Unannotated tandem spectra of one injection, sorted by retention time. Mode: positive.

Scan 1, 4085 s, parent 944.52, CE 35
MZ  RA
858.7388  100

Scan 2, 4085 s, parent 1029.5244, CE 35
MZ  RA
470.8068  75
500.3799  98
616.0090  88
628.4066  37
935.6132  93
971.5344  100

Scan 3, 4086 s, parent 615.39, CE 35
MZ  RA
225.2652  4
226.9482  6
273.2191  4
288.7545  5
439.6808  6
441.2391  4
466.3340  5
525.9730  10
550.4472  11
573.5908  4
583.3975  25
597.4336  100
598.5464  14

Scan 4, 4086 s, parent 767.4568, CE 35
MZ  RA
682.0591  100

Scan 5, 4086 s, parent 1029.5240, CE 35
MZ  RA
423.5486  100
745.4906  87

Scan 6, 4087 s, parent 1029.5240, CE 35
MZ  RA
730.4603  63
750.3416  10
857.6183  39
867.8850  22
914.9962  62
994.2781  100
1011.8918  89

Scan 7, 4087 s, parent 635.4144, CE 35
MZ  RA
417.6611  18
441.3268  37
490.3836  22
501.9214  99
534.4242  100
564.5710  21
579.4713  28
600.4893  80
604.6010  36
618.7937  23

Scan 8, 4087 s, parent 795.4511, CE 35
MZ  RA
299.2169  44
356.2784  80
379.3175  57
507.4046  20
597.1100  18
646.1847  17
777.5179  100

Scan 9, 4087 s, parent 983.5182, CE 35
MZ  RA
865.4856  72
867.2920  36
947.3157  37
965.6871  100

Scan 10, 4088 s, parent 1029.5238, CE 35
MZ  RA
697.1480  21
779.4170  7
783.1713  19
959.3552  21
1008.1245  100
1011.5770  24

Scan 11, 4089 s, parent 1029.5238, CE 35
MZ  RA
284.0067  71
679.6008  95
879.8278  100
926.3301  36
986.7284  23
994.5071  83

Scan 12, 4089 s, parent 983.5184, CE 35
MZ  RA
523.3049  32
585.4082  10
606.3386  32
851.2832  23
895.6332  18
912.6991  100

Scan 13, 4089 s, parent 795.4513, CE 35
MZ  RA
320.0543  16
384.2221  17
439.6921  39
471.5311  25
562.3886  13
597.4796  33
637.4548  14
727.4272  39
749.4942  21
778.0624  20
780.2637  45
783.0004  100

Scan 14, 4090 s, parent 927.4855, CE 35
MZ  RA
421.4405  20
438.7358  17
439.3972  100
453.2722  9
579.5578  9
597.3755  97
633.2863  17
835.0706  22
846.7410  6
914.0791  5

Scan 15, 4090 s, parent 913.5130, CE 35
MZ  RA
380.8287  62
606.5278  79
617.3594  100
895.0963  72

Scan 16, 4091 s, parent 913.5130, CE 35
MZ  RA
582.2299  48
596.7529  40
605.2850  12
834.8871  70
870.5441  100
889.1232  20
896.5154  33

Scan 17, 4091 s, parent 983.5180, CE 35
MZ  RA
279.0645  17
321.0135  80
605.5570  37
606.4375  100
813.2872  10
821.5200  77
844.1482  47
867.4592  30

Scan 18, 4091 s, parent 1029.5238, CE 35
MZ  RA
582.7791  11
718.4564  7
981.5096  32
994.4703  100

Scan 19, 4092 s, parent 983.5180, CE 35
MZ  RA
556.8268  10
761.7577  24
866.5973  100
933.9668  17

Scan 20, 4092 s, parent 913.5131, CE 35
MZ  RA
259.4229  100
425.5350  29
434.0980  19
569.1612  68
582.6689  36

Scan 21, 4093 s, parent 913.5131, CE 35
MZ  RA
308.4291  85
684.1529  100
842.0874  60

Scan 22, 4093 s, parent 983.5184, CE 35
MZ  RA
517.3167  44
837.7628  30
868.5436  42
910.8314  32
948.5455  100

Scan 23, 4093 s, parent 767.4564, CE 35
MZ  RA
322.1593  9
417.9549  10
497.4859  19
635.1932  29
707.7893  100
735.5939  64
748.9058  60

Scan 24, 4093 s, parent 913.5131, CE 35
MZ  RA
538.9608  43
751.0396  38
753.7056  28
857.2939  41
864.7681  67
876.5341  51
879.4375  100
897.6697  31

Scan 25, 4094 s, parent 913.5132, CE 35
MZ  RA
281.2288  84
328.8755  22
333.3096  15
424.3759  69
425.2182  72
496.4130  53
581.8917  45
631.2315  25
705.2753  70
867.9863  100
875.3358  68
877.2610  65
883.1389  20
895.8156  90

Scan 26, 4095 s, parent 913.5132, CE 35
MZ  RA
582.6782  92
589.5200  21
883.3389  100

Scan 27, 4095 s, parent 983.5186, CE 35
MZ  RA
345.0985  47
403.3655  33
411.7271  23
826.9475  50
852.4930  81
899.1897  49
962.6760  21
966.2075  100

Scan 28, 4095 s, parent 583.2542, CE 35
MZ  RA
269.1661  5
297.1475  100
298.1800  8
299.2083  13
538.3586  5
539.4800  6
565.3625  31
566.3995  8

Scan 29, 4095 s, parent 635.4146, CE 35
MZ  RA
182.0612  17
337.1703  7
340.3435  31
359.3768  37
441.2332  8
450.2605  8
490.8726  9
494.3359  38
498.2610  4
505.1863  24
547.1421  23
571.2552  15
576.1389  52
577.4660  54
599.2680  46
617.2279  100

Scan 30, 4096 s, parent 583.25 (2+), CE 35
MZ  RA
269.2144  7
297.1717  100
298.2523  6
299.1434  10
539.5035  7
565.3278  29
566.4483  9

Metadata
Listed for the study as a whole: food metagenome, blank sample
Instrument: LTQ-FT (Thermo Fisher Scientific)
Sample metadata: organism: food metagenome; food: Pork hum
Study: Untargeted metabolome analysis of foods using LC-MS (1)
